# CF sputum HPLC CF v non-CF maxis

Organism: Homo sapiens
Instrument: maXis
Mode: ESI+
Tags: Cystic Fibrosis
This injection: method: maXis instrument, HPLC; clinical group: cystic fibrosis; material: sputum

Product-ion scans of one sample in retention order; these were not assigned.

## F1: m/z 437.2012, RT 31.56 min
303.120  100.00
304.123  42.61
169.043  33.89
263.176  14.21
375.069  14.21
187.007  13.11
123.074  12.57
305.125  12.57
109.101  12.02
146.987  12.02
288.987  12.02
227.019  11.47
231.011  11.47
128.075  10.92
128.990  10.92
254.903  10.92
330.754  10.92
423.481  10.92
160.996  10.38
240.021  10.38
252.939  10.38
253.280  10.38
308.161  10.38
329.901  10.38
321.126  9.84
223.080  9.29
435.272  8.19
259.094  7.65

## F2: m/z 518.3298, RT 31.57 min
146.982  100.00
313.274  70.41
459.249  34.08
314.276  21.45
239.238  21.22
184.074  19.19
104.107  16.03
460.259  15.80
264.273  9.03
257.250  7.00
258.251  6.32
238.993  5.87
170.967  5.42
105.111  5.19
195.005  4.97
461.247  4.97
164.989  4.74
235.167  4.74
266.306  4.74
433.014  4.74
497.099  4.74
142.023  4.51
217.051  4.51
226.953  4.51
307.038  4.51
336.252  4.51
337.060  4.51
427.274  4.51
114.057  4.29
147.984  4.29
313.143  4.29
315.286  4.29
335.250  4.29
476.232  4.29
158.965  3.61

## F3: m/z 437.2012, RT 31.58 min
303.119  100.00
184.071  18.94
259.096  15.28
435.272  13.95
166.038  8.97
176.999  8.31
187.026  7.97
239.056  7.64
287.138  7.31
339.216  7.31
391.151  7.31
133.112  6.98
167.862  6.98
182.188  6.98
367.253  6.98
228.931  6.64
229.136  6.64
271.090  6.64
289.944  6.64
137.072  6.31
151.110  6.31
193.083  6.31
285.859  6.31
383.326  6.31
169.046  5.98
367.199  5.98
176.989  5.65
405.164  4.98

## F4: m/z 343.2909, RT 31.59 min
184.073  100.00
264.267  47.27
185.077  12.21
116.055  11.43
265.271  9.35
98.988  7.28
256.260  7.28
331.216  7.01
240.237  6.75
105.032  5.98
115.965  5.98
127.150  5.98
283.263  5.98
121.105  5.71
125.002  5.71
215.107  5.71
104.107  5.45
187.072  5.19
245.149  5.19
301.203  5.19
107.083  4.93
109.101  4.93
163.071  4.93
252.974  4.93
340.382  4.93
268.009  4.68
266.268  4.42
341.397  3.38

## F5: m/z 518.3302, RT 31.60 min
146.981  100.00
313.274  100.00
459.247  55.18
104.107  27.98
460.252  26.37
314.276  20.10
123.117  12.50
184.074  11.96
164.990  11.68
518.329  10.87
147.987  10.60
315.274  8.42
137.132  8.15
239.233  7.61
130.962  7.34
157.162  7.34
106.112  6.79
312.665  6.52
281.993  6.25
403.176  6.25
95.085  5.98
97.096  5.98
145.084  5.98
452.207  5.98
105.109  5.71
148.981  5.71
215.142  5.71
268.044  5.71
314.319  5.71
396.778  5.71
142.968  5.44
240.190  5.44
317.192  5.44
191.955  5.16
206.061  4.89
461.252  4.35

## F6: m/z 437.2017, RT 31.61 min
303.121  100.00
259.099  24.40
435.257  24.40
301.054  22.77
221.067  21.96
304.124  21.96
146.994  21.14
125.096  18.71
206.086  18.71
135.110  17.08
189.002  17.08
163.017  16.26
182.940  16.26
313.266  16.26
184.072  15.45
287.084  15.45
305.128  15.45
169.045  13.01

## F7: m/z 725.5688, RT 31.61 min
666.483  100.00
542.487  74.41
667.488  43.41
146.982  32.93
184.072  25.98
518.321  21.70
668.496  16.28
543.489  14.34
337.277  12.79
544.491  11.63
336.272  9.30
124.998  8.92
313.164  8.53
363.289  8.53
392.327  8.53
514.496  8.53
119.094  8.14
307.045  8.14
310.269  8.14
216.132  7.75
281.282  7.75
421.254  7.75
524.328  7.75
683.470  7.75
167.007  7.37
185.077  7.37
187.083  7.37
277.183  7.37
280.263  7.37
305.277  7.37
307.229  7.37
310.237  7.37
339.302  7.37
354.306  7.37
424.194  7.37
548.268  7.37

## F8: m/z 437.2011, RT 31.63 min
303.120  100.00
304.122  50.27
259.098  19.43
363.216  16.00
419.257  14.86
221.051  13.72
311.920  13.72
115.074  12.57
119.092  12.57
435.269  12.57
184.074  12.00
405.164  12.00
181.020  11.43
189.930  11.43
199.057  11.43
240.089  11.43
309.170  11.43
420.198  11.43
184.990  10.86
195.063  10.86
367.187  10.86
321.152  8.00

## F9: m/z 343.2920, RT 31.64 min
184.074  100.00
264.268  60.40
265.275  17.49
256.260  13.87
341.394  13.87
116.050  11.88
240.235  10.23
341.362  9.57
122.077  8.58
185.084  7.59
284.164  7.26
200.125  6.93
226.253  6.93
123.113  6.27
236.232  6.27
297.028  6.27
309.282  6.27
125.001  5.61
340.396  5.28

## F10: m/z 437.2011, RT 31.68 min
437.196  100.00
303.119  67.19
259.092  13.93
169.049  10.83
435.209  8.98
110.100  7.43
151.040  7.43
115.077  7.12
167.037  7.12
236.122  7.12
225.121  6.81
265.246  6.81
268.008  6.81
278.018  6.81
321.139  6.81
435.267  6.81
419.257  6.50
139.051  6.19
170.061  6.19
175.992  6.19
229.080  6.19
371.186  6.19
109.103  5.88
135.080  5.88
164.986  5.88
184.076  5.88
357.148  5.57
260.105  5.26
304.126  4.33

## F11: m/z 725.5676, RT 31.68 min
666.482  100.00
667.486  61.38
542.492  51.81
725.557  42.24
185.073  23.11
668.494  19.14
184.074  18.15
543.489  12.54
339.289  10.89
459.263  10.89
119.086  10.23
520.509  9.57
104.111  9.24
518.330  8.91
164.005  8.58
87.101  8.25
307.181  8.25
519.332  8.25
240.107  7.92
204.101  7.59
149.043  7.26
163.140  7.26
186.078  7.26
423.383  7.26
437.136  7.26
278.084  6.93
667.586  6.93
723.495  6.93
146.979  6.60
249.260  6.60
282.143  6.60
285.100  6.60
337.277  6.60
361.277  6.60
544.502  6.60
206.055  6.27

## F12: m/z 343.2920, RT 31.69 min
184.073  100.00
341.397  54.49
264.270  34.77
340.389  27.25
341.359  18.27
265.271  12.55
125.000  10.75
259.078  10.75
185.082  9.68
239.153  9.68
107.085  8.25
240.229  8.25
241.298  7.89
93.064  7.53
113.059  7.53
226.259  7.53
256.262  7.53
283.256  7.53
104.109  7.17
135.110  7.17
228.964  7.17
302.097  7.17
305.170  7.17
202.092  6.81

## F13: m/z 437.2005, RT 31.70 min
303.118  100.00
259.094  48.78
169.045  43.90
124.998  36.58
157.079  35.36
304.127  32.93
104.107  31.71
267.010  31.71
111.040  26.84
389.246  26.84
199.012  25.61
133.096  24.39
157.060  24.39
435.263  24.39
222.966  23.18
273.107  23.18
345.005  23.18
321.151  20.73
305.130  15.85

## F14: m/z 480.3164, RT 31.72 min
339.290  100.00
340.294  19.30
308.298  16.28
135.116  16.05
247.252  13.72
265.255  11.86
264.262  9.77
109.102  8.61
337.268  8.61
195.171  7.67
478.334  7.67
341.297  6.98
97.098  6.05
111.083  6.05
144.957  6.05
247.308  6.05
107.082  5.58
157.158  5.58
248.253  5.58
154.132  5.35
223.061  5.35
95.082  5.12
111.121  5.12
270.279  5.12
170.162  4.88
194.994  4.88
217.139  4.88
262.968  4.88
446.333  4.88
105.073  4.65
114.031  4.65
123.118  4.65
136.076  4.65
177.160  4.65
186.087  4.65
191.187  4.65

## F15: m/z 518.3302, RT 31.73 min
146.982  100.00
313.274  57.62
459.247  56.35
104.107  12.79
314.276  12.13
460.250  7.97
257.243  4.97
335.253  4.68
164.991  4.09
461.253  3.29
147.986  2.63
184.074  2.63
314.315  2.41
113.933  2.27
313.382  2.19
315.274  2.19
415.216  2.19
148.983  2.05
206.049  2.05
239.237  2.05

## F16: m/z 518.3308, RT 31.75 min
146.982  100.00
313.273  73.58
459.247  57.62
104.107  24.35
460.253  20.69
314.276  15.78
461.256  6.24
184.071  5.17
257.247  5.17
315.276  5.08
164.992  5.00
147.983  4.64
239.237  4.37
240.238  3.75
95.085  3.57
123.120  3.48
275.263  3.30
226.952  2.76
335.258  2.32
282.350  2.23
178.113  2.14
423.133  2.14
219.813  2.05
349.209  2.05

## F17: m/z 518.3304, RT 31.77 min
146.982  100.00
313.273  70.65
459.248  47.58
104.107  30.54
314.276  16.30
184.073  10.29
460.252  9.11
461.268  6.96
164.992  5.90
109.103  5.04
335.258  3.96
147.984  3.86
257.246  3.11
146.953  2.89
336.267  2.89
52.916  2.79
72.028  2.79
239.239  2.68
146.128  2.57
146.927  2.57
105.112  2.47
443.695  2.47
172.972  2.36
206.892  2.36
313.358  2.36
62.054  2.25
132.164  2.25
253.296  2.25
280.819  2.25
345.142  2.25
126.056  2.14
127.938  2.14
139.114  2.14
219.171  2.14
275.267  2.14
364.012  2.14

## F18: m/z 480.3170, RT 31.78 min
339.289  100.00
340.293  35.67
265.254  17.14
121.103  11.80
135.116  11.80
139.112  11.52
163.149  11.24
96.087  10.96
122.105  10.96
165.159  10.96
308.290  10.68
97.101  8.99
182.177  8.43
441.238  8.15
478.325  7.59
123.113  7.31
125.093  7.31
181.157  7.03
196.167  7.03
211.004  7.03
98.069  6.74
151.076  6.74
151.150  6.74
98.982  6.46
149.132  6.46
275.151  6.46
119.090  6.18
157.045  6.18
308.339  6.18
93.070  5.90
169.183  5.90
199.161  5.90
226.097  5.90
337.281  5.90
181.028  5.62
241.037  5.62

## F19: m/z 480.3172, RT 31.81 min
339.288  100.00
308.297  22.06
340.295  20.59
265.253  16.42
109.102  15.69
135.118  14.95
107.086  11.03
153.129  9.80
123.117  9.56
111.120  9.31
95.087  7.35
265.282  6.62
115.073  6.37
337.277  6.37
246.954  6.13
264.274  6.13
136.120  5.88
157.117  5.88
209.071  5.88
217.112  5.88
109.074  5.64
298.758  5.64
312.145  5.64
137.132  5.39
255.929  5.39
125.101  5.15
127.074  5.15
152.981  5.15
225.046  5.15
296.296  5.15
121.102  4.90
158.962  4.90
178.998  4.90
247.242  4.90
307.066  4.90
113.090  4.66

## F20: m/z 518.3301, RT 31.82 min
146.981  100.00
459.247  99.22
313.273  83.20
104.106  69.04
460.252  37.06
184.074  31.20
314.280  15.20
147.985  12.27
461.264  12.27
415.229  7.73
127.035  7.46
148.975  7.46
157.053  7.20
211.021  6.93
258.106  6.93
124.121  6.40
449.320  6.40
311.218  6.13
97.102  5.87
123.116  5.87
215.008  5.87
263.155  5.87
268.852  5.87
315.279  5.87
109.102  5.60
335.247  5.60
389.764  5.60
419.050  5.60
518.330  5.60
260.873  5.33
277.007  5.33
317.015  5.33
364.259  5.33
512.266  5.33
166.022  5.07
216.103  5.07

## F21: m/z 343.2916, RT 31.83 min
184.074  100.00
341.396  70.26
264.267  37.50
340.391  28.00
265.273  13.00
116.053  9.25
124.996  7.50
240.234  7.25
126.067  6.50
105.052  6.25
283.062  6.25
110.096  6.00
101.078  5.50
106.037  5.50
155.063  5.50
256.262  5.50
295.072  5.50
214.134  5.25
239.122  5.25
277.143  5.25
152.016  5.00
241.962  5.00
340.357  5.00
166.066  4.75
195.197  4.75
227.894  4.75
341.161  4.75
185.075  3.50

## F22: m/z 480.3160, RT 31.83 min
339.290  100.00
340.291  41.67
247.238  26.25
121.102  14.82
123.122  12.66
163.151  12.66
337.285  12.66
151.983  12.35
107.082  11.73
137.131  11.73
266.254  11.11
109.101  9.88
203.176  8.95
318.301  8.33
216.070  7.71
341.314  7.71
110.104  7.41
115.112  7.41
165.124  7.41
177.156  7.41
304.878  7.41
98.104  7.10
138.934  7.10
174.001  7.10
118.919  6.79
176.992  6.79
184.072  6.79
216.972  6.79
308.301  6.79
338.277  6.79
99.077  6.48
111.118  6.48
128.952  6.48
125.096  6.17
125.138  6.17
136.119  6.17

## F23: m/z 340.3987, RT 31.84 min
340.394  100.00
264.269  18.24
184.074  15.42
121.102  5.45
165.089  4.70
238.962  4.70
95.081  4.32
184.109  4.14
125.001  3.95
217.130  3.95
163.082  3.57
216.979  3.38
240.239  3.38
296.289  3.38

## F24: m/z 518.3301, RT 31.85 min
459.246  100.00
104.107  80.18
146.982  62.94
313.273  44.65
460.250  39.94
184.072  22.19
461.250  14.36
314.275  12.01
415.237  12.01
105.112  11.22
257.243  10.18
518.323  8.62
148.986  7.57
501.056  6.52
147.987  6.27
462.247  6.27
207.032  6.01
452.169  5.74
459.811  5.74
261.021  5.48
98.023  5.22
239.233  5.22
263.095  5.22
129.103  4.96
133.066  4.96
177.017  4.96
278.150  4.96
299.064  4.96
314.221  4.96
321.127  4.96
358.250  4.96
516.292  4.96
264.273  3.92

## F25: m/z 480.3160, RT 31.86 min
339.288  100.00
340.293  33.18
121.102  24.58
135.116  16.47
111.117  15.52
109.101  14.79
247.243  11.93
122.028  10.26
95.086  9.78
308.294  9.78
149.130  9.55
153.126  9.55
341.296  8.83
177.162  7.64
265.252  6.45
309.299  6.45
123.121  6.20
241.032  6.20
125.138  5.97
128.118  5.97
129.089  5.73
212.051  5.73
337.277  5.73
370.348  5.73
137.128  5.49
163.148  5.49
183.083  5.49
308.321  5.49
355.145  5.49
125.092  5.25
97.100  5.01
120.992  5.01
124.013  5.01
151.150  5.01
213.071  5.01
155.006  4.77

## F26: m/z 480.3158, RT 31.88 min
339.288  100.00
340.292  22.14
153.126  14.22
97.103  12.82
149.131  12.35
121.100  11.42
265.250  10.02
247.238  9.56
122.105  8.86
95.085  8.62
248.245  8.16
135.118  7.92
107.087  7.23
125.142  7.23
313.280  6.06
111.082  5.83
122.027  5.83
169.175  5.83
251.077  5.83
98.984  5.59
123.120  5.59
125.099  5.59
165.165  5.59
195.174  5.36
308.297  5.36
177.167  5.13
197.196  5.13
205.065  5.13
104.066  4.90
155.014  4.90
93.070  4.66
109.105  4.66
113.095  4.66
173.021  4.66
294.133  4.66
311.271  4.66

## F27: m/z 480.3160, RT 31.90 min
339.289  100.00
340.293  32.35
121.103  17.24
135.116  16.17
95.086  15.95
265.252  15.11
149.131  14.26
308.295  11.91
177.164  11.70
139.111  11.49
165.160  9.15
247.249  8.94
266.263  8.09
111.118  5.96
240.255  5.96
109.102  5.32
273.021  5.11
68.914  4.90
105.072  4.90
129.126  4.90
137.135  4.90
205.197  4.90
310.312  4.90
97.102  4.68
122.024  4.68
124.119  4.68
125.093  4.68
136.120  4.68
441.237  4.68
97.067  4.47
111.085  4.47
113.090  4.47
117.072  4.47
124.017  4.47
142.025  4.47
153.126  4.47

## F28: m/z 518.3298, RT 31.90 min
459.247  100.00
104.107  48.22
146.982  30.52
313.274  22.60
460.252  20.57
184.074  6.74
461.260  6.58
264.269  5.73
268.992  5.57
356.251  4.72
200.961  4.21
395.484  4.21
239.239  4.05
281.256  4.05
451.231  4.05
314.274  3.88
482.085  3.88
166.997  3.54
177.109  3.54
189.005  3.54
451.197  3.54
251.058  3.37
277.219  3.37
279.026  3.37
315.060  3.37
181.017  3.20
254.278  3.20
280.946  3.20

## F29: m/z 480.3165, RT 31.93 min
339.288  100.00
340.292  33.47
109.101  18.62
135.114  15.65
121.101  15.05
149.130  13.07
95.086  12.87
111.115  12.08
247.246  11.09
123.118  10.50
265.254  10.30
308.295  10.30
209.191  9.11
107.084  8.32
125.131  6.73
341.296  6.34
153.128  5.74
136.129  5.35
216.071  5.15
181.165  4.95
186.000  4.75
208.080  4.75
97.102  4.55
113.099  4.55
125.096  4.55
131.092  4.55
210.886  4.55
258.004  4.55
124.119  4.36
169.162  4.36
191.173  4.36
199.060  4.36
122.027  4.16
127.109  4.16
137.130  4.16
165.084  4.16

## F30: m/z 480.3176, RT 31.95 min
339.290  100.00
340.293  22.46
135.116  13.37
121.101  13.01
149.130  12.66
109.103  11.94
97.100  9.80
247.241  9.80
265.250  9.09
107.084  8.38
309.303  6.60
308.300  6.41
341.299  6.06
123.114  5.88
437.226  4.99
192.181  4.81
248.246  4.64
216.064  4.28
297.824  4.28
300.844  4.28
393.191  4.28
95.085  4.10
157.128  4.10
181.160  4.10
120.996  3.92
151.154  3.92
438.093  3.92
125.095  3.74
205.060  3.74
97.065  3.56
115.119  3.56
122.022  3.56
133.098  3.56
139.111  3.56
165.160  3.56
176.988  3.56
